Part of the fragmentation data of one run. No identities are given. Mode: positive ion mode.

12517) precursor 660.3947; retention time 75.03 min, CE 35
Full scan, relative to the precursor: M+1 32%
> 400.9581(21)
> 418.3494(24)
> 427.4492(25)
> 445.3281(264)
> 463.4011(854)
> 473.0548(23)
> 607.4006(1000)
> 619.0266(23)
> 624.7656(32)
> 625.4189(51)
> 642.2122(97)

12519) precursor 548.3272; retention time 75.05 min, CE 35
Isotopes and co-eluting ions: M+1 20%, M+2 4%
> 163.0866(34)
> 177.0520(29)
> 191.0503(121)
> 207.1186(231)
> 218.9422(150)
> 234.9856(295)
> 237.0247(23)
> 251.0402(419)
> 263.0968(132)
> 279.0919(138)
> 294.3505(32)
> 294.9835(176)
> 306.8938(81)
> 309.2125(40)
> 320.9268(40)
> 323.0501(461)
> 338.7623(73)
> 350.9562(115)
> 368.9084(72)
> 382.9671(46)
> 395.0141(46)
> 412.7535(71)
> 422.6628(27)
> 441.1293(75)
> 470.4542(47)
> 471.1259(29)
> 511.6607(90)
> 512.2659(110)
> 512.9200(1000)
> 530.4877(35)

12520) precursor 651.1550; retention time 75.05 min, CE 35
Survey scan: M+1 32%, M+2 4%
> 271.0718(1000)
> 272.1836(936)
> 404.1531(36)
> 433.0096(41)
> 434.0894(55)
> 476.1159(29)
> 502.1663(32)
> 519.1020(301)
> 520.0955(915)
> 565.3527(48)
> 566.1261(106)
> 607.3398(24)
> 633.7183(38)
> 634.6702(23)

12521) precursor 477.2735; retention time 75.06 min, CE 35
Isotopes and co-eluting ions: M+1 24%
> 261.1789(26)
> 272.0907(20)
> 283.3318(22)
> 335.3591(728)
> 415.2146(74)
> 417.3765(33)
> 432.9363(25)
> 459.1735(1000)
> 460.2404(33)

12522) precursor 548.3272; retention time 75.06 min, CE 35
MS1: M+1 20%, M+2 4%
> 163.0191(30)
> 190.9929(115)
> 207.0495(234)
> 208.0287(59)
> 219.0395(142)
> 220.1248(34)
> 234.8993(222)
> 235.9588(34)
> 251.0401(377)
> 252.1562(100)
> 263.0326(145)
> 264.1168(43)
> 278.9809(171)
> 280.0745(62)
> 294.8928(166)
> 295.9471(50)
> 301.1677(63)
> 306.9248(51)
> 321.0444(36)
> 323.0099(437)
> 324.0266(123)
> 338.8287(71)
> 350.8796(174)
> 352.0320(49)
> 369.2173(36)
> 382.8930(48)
> 394.9177(59)
> 395.9532(23)
> 412.8041(94)
> 441.0762(79)
> 442.1580(26)
> 471.3060(36)
> 511.5331(35)
> 512.3596(245)
> 513.0073(1000)
> 513.9054(373)

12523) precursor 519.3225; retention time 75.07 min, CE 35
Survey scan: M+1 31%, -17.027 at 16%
> 184.9815(1000)
> 267.1365(25)
> 271.0635(417)
> 433.1030(98)
> 501.3399(655)

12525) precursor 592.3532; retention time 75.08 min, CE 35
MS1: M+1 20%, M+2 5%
> 175.1243(27)
> 177.0754(39)
> 191.0300(389)
> 203.0573(26)
> 207.0911(310)
> 219.0586(296)
> 235.0100(512)
> 237.0024(61)
> 251.0267(558)
> 263.0230(328)
> 265.0553(32)
> 278.9258(347)
> 294.9788(274)
> 306.9805(117)
> 309.2449(43)
> 321.0973(49)
> 323.0505(821)
> 324.9808(39)
> 338.9249(103)
> 350.8752(171)
> 365.0081(36)
> 367.1285(306)
> 368.8213(62)
> 383.1125(28)
> 394.0190(22)
> 394.8795(121)
> 412.8042(169)
> 438.7032(31)
> 466.8965(58)
> 484.9544(100)
> 556.1100(202)
> 556.9713(1000)

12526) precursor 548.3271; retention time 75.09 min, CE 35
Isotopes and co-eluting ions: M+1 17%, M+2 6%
> 163.0758(40)
> 190.9783(153)
> 206.9977(258)
> 218.9991(111)
> 234.8857(207)
> 251.0833(420)
> 263.0656(145)
> 278.9985(166)
> 294.9399(159)
> 307.0804(79)
> 309.3081(22)
> 321.1261(30)
> 323.0093(420)
> 324.9725(29)
> 338.8834(62)
> 350.8634(132)
> 368.8875(69)
> 382.9401(57)
> 394.7860(68)
> 412.8806(66)
> 422.9914(35)
> 440.9616(82)
> 470.3148(35)
> 471.0642(58)
> 511.8963(102)
> 512.7974(1000)
> 530.5215(26)

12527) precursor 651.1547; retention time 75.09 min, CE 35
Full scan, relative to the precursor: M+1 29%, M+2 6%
> 271.0515(1000)
> 403.2502(21)
> 433.1450(53)
> 475.2096(43)
> 519.0926(596)
> 565.0418(64)

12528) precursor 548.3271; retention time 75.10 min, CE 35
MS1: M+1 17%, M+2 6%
> 163.1456(36)
> 191.0901(100)
> 207.0715(196)
> 208.1508(35)
> 219.0545(107)
> 220.0256(22)
> 234.9278(184)
> 251.0703(341)
> 252.1195(67)
> 263.0358(138)
> 264.1444(22)
> 278.9553(164)
> 294.9863(139)
> 296.1392(30)
> 301.0596(29)
> 306.8958(52)
> 321.0643(29)
> 322.9426(412)
> 323.9736(56)
> 324.9711(21)
> 338.8677(65)
> 350.3350(28)
> 350.9796(99)
> 351.8988(25)
> 368.8353(62)
> 382.6639(61)
> 394.8701(61)
> 412.8562(69)
> 423.1154(22)
> 441.0596(65)
> 470.7957(77)
> 512.2011(272)
> 512.9336(1000)
> 513.9986(203)
> 530.7757(28)

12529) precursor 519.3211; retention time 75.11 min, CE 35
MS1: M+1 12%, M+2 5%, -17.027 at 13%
> 185.0710(1000)
> 271.0539(238)
> 433.1147(48)
> 501.3358(588)

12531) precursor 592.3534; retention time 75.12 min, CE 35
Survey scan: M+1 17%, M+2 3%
> 175.1073(32)
> 177.1434(48)
> 191.0413(450)
> 203.0679(30)
> 207.1024(302)
> 218.9836(359)
> 234.8826(615)
> 237.0792(53)
> 251.0093(624)
> 262.9297(386)
> 265.1549(56)
> 278.3219(56)
> 279.0096(350)
> 294.9737(346)
> 306.9695(158)
> 309.2192(88)
> 320.9975(65)
> 322.9291(944)
> 338.3218(31)
> 338.9944(109)
> 350.9045(261)
> 365.1014(98)
> 367.1290(520)
> 369.0752(61)
> 382.8736(53)
> 394.7167(159)
> 412.7769(192)
> 425.1176(40)
> 426.7231(30)
> 466.9477(54)
> 484.5092(32)
> 485.1451(71)
> 514.2455(33)
> 514.8710(54)
> 556.2968(374)
> 556.9620(1000)

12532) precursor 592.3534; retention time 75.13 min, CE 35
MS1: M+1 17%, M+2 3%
> 190.9775(187)
> 192.0545(125)
> 207.0636(131)
> 208.0864(95)
> 219.0377(141)
> 220.0910(118)
> 234.9393(288)
> 236.0895(224)
> 251.1042(249)
> 252.0524(307)
> 262.9901(147)
> 264.0926(170)
> 279.0247(158)
> 280.0250(88)
> 295.0561(108)
> 296.0640(183)
> 307.9106(70)
> 309.3710(38)
> 322.0875(38)
> 323.0383(284)
> 324.0110(292)
> 338.8931(52)
> 350.7956(74)
> 351.9272(140)
> 366.0273(56)
> 367.1146(142)
> 368.2001(201)
> 394.7360(38)
> 396.0021(74)
> 412.7542(74)
> 414.0736(102)
> 486.1447(69)
> 516.0053(46)
> 556.5051(119)
> 557.8195(1000)
> 575.5214(43)

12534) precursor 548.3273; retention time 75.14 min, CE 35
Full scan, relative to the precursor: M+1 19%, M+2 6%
> 163.0421(30)
> 190.9868(126)
> 207.0015(201)
> 219.0107(110)
> 234.9371(194)
> 251.0226(321)
> 252.0805(39)
> 263.1248(119)
> 278.9442(157)
> 294.8987(155)
> 296.0778(25)
> 301.1201(24)
> 306.9925(53)
> 321.1389(35)
> 322.9105(387)
> 324.0286(35)
> 338.7848(65)
> 350.8587(125)
> 368.9219(55)
> 382.3179(28)
> 382.9434(31)
> 394.8394(55)
> 412.8403(73)
> 422.9114(25)
> 441.1294(62)
> 470.2601(44)
> 470.9485(61)
> 512.2488(250)
> 512.9726(1000)
> 513.9570(91)

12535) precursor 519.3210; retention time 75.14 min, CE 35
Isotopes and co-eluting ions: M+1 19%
> 184.0696(31)
> 185.0266(1000)
> 271.1307(229)
> 433.2146(57)
> 501.3409(659)

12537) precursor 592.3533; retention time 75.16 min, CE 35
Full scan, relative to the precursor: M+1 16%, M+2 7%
> 175.0004(36)
> 177.1112(37)
> 190.9636(323)
> 202.9230(26)
> 207.0403(235)
> 219.0416(304)
> 234.9638(531)
> 237.0777(45)
> 251.0821(521)
> 263.1015(304)
> 265.1320(29)
> 278.8405(359)
> 294.8808(270)
> 306.9681(113)
> 309.2988(80)
> 310.3112(27)
> 321.1474(29)
> 322.9966(716)
> 338.3830(28)
> 339.0471(96)
> 350.8206(151)
> 365.1031(51)
> 366.9683(390)
> 368.9362(71)
> 382.4187(33)
> 383.0511(25)
> 394.7207(140)
> 412.9380(156)
> 456.9483(27)
> 467.0374(41)
> 482.8712(21)
> 484.9792(109)
> 514.7866(97)
> 556.1761(174)
> 556.8221(1000)
> 574.1047(21)

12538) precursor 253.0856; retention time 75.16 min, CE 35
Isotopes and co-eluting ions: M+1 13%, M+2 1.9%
> 122.9156(29)
> 129.0021(115)
> 150.9550(1000)
> 152.0202(24)
> 166.9961(52)
> 169.1345(22)
> 179.1811(47)
> 185.0961(41)
> 197.1203(76)
> 225.1418(160)
> 235.1170(119)
> 238.0639(186)

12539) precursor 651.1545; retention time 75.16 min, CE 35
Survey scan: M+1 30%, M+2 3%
> 271.0109(1000)
> 403.1529(23)
> 433.1469(55)
> 475.1032(39)
> 519.1142(604)
> 565.2338(52)

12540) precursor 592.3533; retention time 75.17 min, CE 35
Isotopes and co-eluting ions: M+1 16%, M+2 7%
> 191.0372(249)
> 192.1579(114)
> 207.0246(165)
> 208.1125(150)
> 219.1812(164)
> 220.1245(157)
> 234.9596(262)
> 236.0673(144)
> 251.0432(376)
> 252.1299(232)
> 263.2451(157)
> 264.1749(164)
> 271.1184(59)
> 278.9452(278)
> 280.0246(144)
> 294.8549(137)
> 296.1470(121)
> 306.8734(54)
> 307.9840(150)
> 322.7670(279)
> 324.0203(398)
> 339.0295(105)
> 350.8193(55)
> 351.9604(87)
> 367.0361(236)
> 368.0845(234)
> 396.0826(62)
> 413.4377(66)
> 414.1474(79)
> 486.0826(71)
> 515.4299(47)
> 533.3577(49)
> 547.2900(51)
> 556.7370(177)
> 557.8063(1000)
> 575.2474(137)

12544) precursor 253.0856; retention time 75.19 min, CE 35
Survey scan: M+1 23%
> 102.9626(34)
> 109.0043(24)
> 128.9236(103)
> 150.9583(1000)
> 151.9062(36)
> 167.0786(57)
> 178.9787(39)
> 183.1949(20)
> 185.0264(26)
> 195.1405(24)
> 197.0704(72)
> 207.0639(22)
> 225.1635(133)
> 235.1734(110)
> 238.0726(197)
> 239.1863(36)
> 253.0818(710)

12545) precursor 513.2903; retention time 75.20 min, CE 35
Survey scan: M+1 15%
> 189.8466(114)
> 253.1752(99)
> 255.9861(135)
> 265.2435(398)
> 267.1188(391)
> 277.0811(161)
> 308.3264(164)
> 313.2101(117)
> 321.1296(161)
> 329.2640(155)
> 330.3316(111)
> 331.2332(398)
> 335.4038(208)
> 339.1534(235)
> 344.2292(172)
> 349.2267(142)
> 352.9904(106)
> 355.4213(154)
> 357.1495(135)
> 367.1949(270)
> 383.2629(299)
> 387.1054(214)
> 397.0129(243)
> 401.9839(331)
> 407.1876(252)
> 423.0074(393)
> 431.7104(311)
> 433.0517(342)
> 439.1375(245)
> 455.3185(266)
> 467.0018(209)
> 478.2578(256)
> 479.2045(385)
> 481.1495(135)
> 485.4060(179)
> 495.3135(1000)

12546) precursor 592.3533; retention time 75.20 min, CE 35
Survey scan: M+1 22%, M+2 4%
> 175.9223(50)
> 177.1354(54)
> 191.0555(135)
> 191.9474(138)
> 207.0293(180)
> 208.0659(127)
> 219.0230(188)
> 219.9481(209)
> 234.9150(294)
> 236.0623(91)
> 250.9572(271)
> 252.1647(299)
> 262.9257(91)
> 264.1221(153)
> 279.0516(286)
> 280.1052(189)
> 294.9824(120)
> 296.1263(170)
> 308.1328(87)
> 322.9593(382)
> 324.0851(496)
> 340.0201(85)
> 351.9677(53)
> 366.9427(268)
> 367.9938(198)
> 393.7914(57)
> 413.0154(120)
> 413.8414(160)
> 449.7724(69)
> 467.7822(68)
> 485.4582(55)
> 486.1840(52)
> 515.6685(87)
> 547.5377(59)
> 557.7271(1000)
> 574.8992(87)

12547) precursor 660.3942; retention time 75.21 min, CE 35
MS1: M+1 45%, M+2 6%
> 445.4316(192)
> 463.3776(927)
> 589.3708(21)
> 607.3669(1000)
> 624.7661(21)
> 625.4300(23)
> 642.2165(49)

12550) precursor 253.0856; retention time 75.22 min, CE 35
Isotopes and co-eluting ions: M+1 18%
> 103.0031(31)
> 123.0626(23)
> 128.9381(114)
> 151.0023(1000)
> 151.9650(23)
> 166.9955(44)
> 169.1088(34)
> 179.1603(31)
> 184.8695(33)
> 197.0633(78)
> 225.1156(92)
> 235.0743(67)
> 238.0728(152)

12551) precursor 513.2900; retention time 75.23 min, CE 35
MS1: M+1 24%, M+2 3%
> 179.1690(114)
> 205.0484(119)
> 211.2218(131)
> 221.1487(99)
> 237.1945(123)
> 253.0713(153)
> 265.2608(117)
> 267.0500(174)
> 278.8911(93)
> 299.3350(115)
> 309.2334(78)
> 310.8123(109)
> 329.0381(107)
> 330.8207(166)
> 337.9393(108)
> 347.2011(111)
> 355.3130(221)
> 365.3732(131)
> 369.2919(141)
> 370.1068(289)
> 381.2096(168)
> 383.2413(111)
> 387.7438(88)
> 388.8636(141)
> 393.0862(83)
> 423.4003(172)
> 437.5148(148)
> 439.3574(170)
> 441.1536(169)
> 454.9246(93)
> 467.1213(331)
> 469.3428(79)
> 471.4969(217)
> 482.2802(76)
> 494.5461(206)
> 495.2375(1000)

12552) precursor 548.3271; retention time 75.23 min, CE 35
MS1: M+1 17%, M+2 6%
> 190.9520(98)
> 191.9685(69)
> 207.0422(94)
> 207.9783(115)
> 209.0323(111)
> 218.9523(55)
> 220.0753(55)
> 221.0274(81)
> 234.9172(177)
> 235.9540(83)
> 237.0373(54)
> 251.1042(211)
> 252.0677(199)
> 253.0067(242)
> 263.0674(58)
> 264.2156(90)
> 265.1513(92)
> 278.9171(156)
> 280.0057(93)
> 281.0348(57)
> 294.9943(77)
> 295.8689(80)
> 296.9135(127)
> 322.3876(64)
> 323.0051(234)
> 323.9633(175)
> 325.1196(117)
> 352.0233(97)
> 352.9825(91)
> 414.9080(56)
> 441.9517(58)
> 471.7693(51)
> 472.7153(54)
> 512.9594(98)
> 513.8649(1000)
> 514.9052(747)

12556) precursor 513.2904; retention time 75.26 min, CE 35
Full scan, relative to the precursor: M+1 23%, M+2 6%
> 147.0415(106)
> 201.0438(75)
> 223.2624(59)
> 241.2726(140)
> 254.9770(81)
> 269.3358(178)
> 271.2853(114)
> 273.0875(109)
> 295.2944(100)
> 315.2623(175)
> 325.3504(135)
> 327.0291(247)
> 339.3288(214)
> 341.1384(106)
> 343.2214(59)
> 353.2970(140)
> 359.0616(136)
> 365.2398(92)
> 369.2507(81)
> 385.1274(59)
> 399.2817(92)
> 413.3909(152)
> 417.2926(228)
> 422.7194(172)
> 427.3148(222)
> 431.9439(338)
> 450.1455(84)
> 453.2063(75)
> 455.3932(406)
> 456.2300(69)
> 459.4957(115)
> 469.2349(283)
> 472.1909(117)
> 477.2109(70)
> 486.2390(56)
> 495.2567(1000)

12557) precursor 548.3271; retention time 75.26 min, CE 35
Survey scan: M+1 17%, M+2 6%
> 191.0351(99)
> 192.0475(44)
> 206.9887(101)
> 208.0127(112)
> 209.0720(97)
> 218.9682(69)
> 220.0066(71)
> 221.0338(53)
> 234.9373(157)
> 235.8891(73)
> 236.9304(47)
> 251.0488(176)
> 252.0745(184)
> 253.0518(175)
> 263.0973(57)
> 263.9694(56)
> 265.1482(72)
> 278.9785(100)
> 280.0220(81)
> 281.0170(52)
> 294.8953(82)
> 295.9783(101)
> 296.9827(80)
> 308.0443(40)
> 322.9573(258)
> 324.0818(212)
> 325.0502(105)
> 340.0015(48)
> 351.9280(68)
> 353.0126(50)
> 395.8503(45)
> 413.9572(56)
> 471.7074(75)
> 512.9084(116)
> 513.9210(1000)
> 514.8818(556)

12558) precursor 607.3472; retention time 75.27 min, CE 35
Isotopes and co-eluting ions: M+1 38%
> 177.1138(62)
> 195.0928(72)
> 249.1894(40)
> 257.1989(44)
> 267.1204(247)
> 269.1563(159)
> 271.0279(1000)
> 275.2261(114)
> 285.2580(149)
> 303.1248(144)
> 305.3052(34)
> 311.1454(33)
> 321.2151(127)
> 323.2041(39)
> 339.2535(293)
> 353.2209(43)
> 377.2332(189)
> 393.2544(47)
> 395.1688(583)
> 433.2578(46)
> 457.1888(37)
> 463.2884(338)
> 464.1359(98)
> 464.7858(54)
> 475.2118(537)
> 479.4333(144)
> 497.0605(38)
> 511.3830(66)
> 515.4362(78)
> 517.4965(34)
> 529.3936(113)
> 533.3044(71)
> 543.4459(53)
> 553.2737(177)
> 571.4299(375)
> 589.2888(753)

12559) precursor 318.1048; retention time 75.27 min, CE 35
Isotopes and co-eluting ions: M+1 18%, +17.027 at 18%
> 231.0281(80)
> 232.0178(162)
> 233.0878(1000)
> 234.0519(919)

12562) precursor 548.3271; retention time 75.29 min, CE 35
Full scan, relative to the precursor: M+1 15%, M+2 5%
> 190.9802(73)
> 207.0410(91)
> 208.1133(101)
> 209.0121(83)
> 218.9462(49)
> 220.0892(50)
> 221.0959(73)
> 234.9243(143)
> 235.9265(72)
> 237.0020(60)
> 251.0195(158)
> 252.1073(218)
> 253.0974(156)
> 263.0938(58)
> 264.2045(61)
> 265.1138(65)
> 278.9534(111)
> 279.9943(71)
> 294.9043(49)
> 296.0112(116)
> 296.9300(64)
> 307.9852(41)
> 309.0559(42)
> 323.1124(160)
> 324.0648(176)
> 324.9408(112)
> 351.9537(71)
> 352.9494(49)
> 384.8547(40)
> 395.7804(53)
> 413.8108(51)
> 442.0369(48)
> 472.7792(47)
> 512.4233(42)
> 513.8893(1000)
> 514.9191(537)

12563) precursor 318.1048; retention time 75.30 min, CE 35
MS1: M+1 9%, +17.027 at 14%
> 231.0378(88)
> 232.1562(156)
> 233.0973(1000)
> 234.0420(649)

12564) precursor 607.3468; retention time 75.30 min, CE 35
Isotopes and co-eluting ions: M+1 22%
> 195.0435(48)
> 211.1096(64)
> 257.1464(54)
> 267.1356(180)
> 269.1954(179)
> 271.0502(1000)
> 275.1676(56)
> 285.1821(122)
> 287.1298(71)
> 297.0558(65)
> 303.2480(133)
> 321.2570(109)
> 337.1264(49)
> 339.1703(283)
> 359.2863(85)
> 377.1924(130)
> 379.3897(57)
> 395.2745(716)
> 403.2347(51)
> 445.4371(82)
> 447.2509(48)
> 461.2714(52)
> 463.3608(361)
> 464.3467(510)
> 475.0198(611)
> 479.2387(109)
> 487.4145(51)
> 511.4114(63)
> 515.4680(82)
> 529.2706(212)
> 533.3881(130)
> 547.4062(51)
> 553.2867(135)
> 561.3151(53)
> 571.3126(315)
> 589.2803(732)

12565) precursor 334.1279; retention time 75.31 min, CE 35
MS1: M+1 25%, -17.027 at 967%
> 119.1047(45)
> 137.0248(28)
> 139.0122(57)
> 167.0279(67)
> 172.1176(36)
> 180.9410(41)
> 195.0694(31)
> 208.2073(33)
> 209.1708(74)
> 226.7792(20)
> 232.1214(33)
> 236.2886(58)
> 243.2621(23)
> 250.1970(44)
> 258.3093(85)
> 263.7255(36)
> 267.1588(46)
> 274.8669(21)
> 276.1694(25)
> 278.0795(83)
> 282.2945(31)
> 285.0183(81)
> 286.3305(43)
> 287.0308(40)
> 288.1617(79)
> 292.0597(29)
> 298.3103(31)
> 299.0984(76)
> 300.2383(43)
> 314.0324(1000)
> 315.0183(24)
> 316.1668(340)
> 317.1657(36)
> 319.0651(31)
> 322.8925(307)

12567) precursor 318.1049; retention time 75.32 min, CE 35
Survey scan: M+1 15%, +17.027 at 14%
> 231.0112(77)
> 232.1212(162)
> 233.1003(1000)
> 234.0142(760)

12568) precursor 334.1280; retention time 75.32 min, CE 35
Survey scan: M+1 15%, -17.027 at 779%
> 152.9454(25)
> 154.9895(28)
> 162.8833(23)
> 170.9227(29)
> 184.1390(30)
> 203.0355(23)
> 207.0582(74)
> 207.9366(29)
> 212.1427(26)
> 217.0408(93)
> 218.9054(20)
> 235.8235(26)
> 249.9184(48)
> 256.9088(43)
> 277.1521(52)
> 278.1482(28)
> 284.0479(29)
> 288.0699(77)
> 293.0245(35)
> 306.0664(33)
> 307.1369(29)
> 314.1269(1000)
> 315.2897(85)
> 316.2843(395)
> 317.0620(22)
> 320.0897(31)
> 322.8634(356)
> 323.9177(27)
> 329.1671(21)

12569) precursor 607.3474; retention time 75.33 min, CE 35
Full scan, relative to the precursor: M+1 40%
> 195.1862(139)
> 267.1897(263)
> 269.2214(222)
> 271.1028(1000)
> 277.1806(45)
> 285.2272(96)
> 287.2358(59)
> 297.0142(57)
> 303.1968(127)
> 309.2149(40)
> 321.2444(173)
> 323.0229(40)
> 337.1496(81)
> 339.3005(381)
> 361.1360(38)
> 377.2607(175)
> 395.3049(962)
> 445.3824(62)
> 463.3038(406)
> 464.3062(870)
> 472.5712(118)
> 475.1635(683)
> 479.4521(112)
> 487.2358(96)
> 497.3992(69)
> 515.2495(73)
> 525.2935(51)
> 529.3196(108)
> 533.3428(112)
> 535.4612(70)
> 543.3410(62)
> 547.3352(60)
> 553.3364(145)
> 561.0740(55)
> 571.3635(402)
> 589.2076(796)

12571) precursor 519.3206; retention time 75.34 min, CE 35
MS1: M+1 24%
> 185.0307(1000)
> 186.0261(202)
> 271.2914(83)
> 272.0195(141)
> 296.2347(22)
> 376.2818(21)
> 434.2591(41)
> 501.7711(97)
> 502.3914(736)
> 503.4118(27)

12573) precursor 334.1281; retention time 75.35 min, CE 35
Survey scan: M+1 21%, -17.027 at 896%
> 165.1775(32)
> 202.0860(34)
> 204.1951(29)
> 228.2290(21)
> 235.2473(22)
> 251.9746(21)
> 260.0529(20)
> 272.2917(26)
> 279.0052(24)
> 287.1434(32)
> 288.2068(100)
> 290.1289(43)
> 291.1575(28)
> 298.0988(35)
> 314.1124(1000)
> 316.1398(285)
> 317.3190(36)
> 322.8466(561)

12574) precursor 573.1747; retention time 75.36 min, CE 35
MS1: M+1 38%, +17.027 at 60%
> 189.1980(280)
> 192.1014(241)
> 203.1451(303)
> 206.0819(216)
> 220.8081(140)
> 233.2586(207)
> 239.0064(162)
> 256.2723(183)
> 287.2177(824)
> 291.3006(145)
> 329.2353(263)
> 341.3757(127)
> 358.3336(166)
> 359.0997(333)
> 365.3289(187)
> 367.0338(151)
> 373.2637(430)
> 374.3760(205)
> 381.4268(281)
> 385.1923(149)
> 389.3939(265)
> 405.2423(178)
> 407.1633(356)
> 408.4355(127)
> 411.4235(151)
> 433.3097(130)
> 441.3247(153)
> 457.4683(276)
> 484.5768(244)
> 499.1767(156)
> 500.3743(199)
> 509.4355(132)
> 510.3223(161)
> 529.2702(287)
> 554.3726(430)
> 555.1970(1000)

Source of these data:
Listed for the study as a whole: Petroselinum crispum, blank sample
Acquired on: LTQ-FT (Thermo Fisher Scientific)
Run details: treatment: greenhouse grown, 15N labeled; cultivar: Paramount; tissue: shoot; organism: Petroselinum crispum
Dataset: LC-MS analysis of parsley
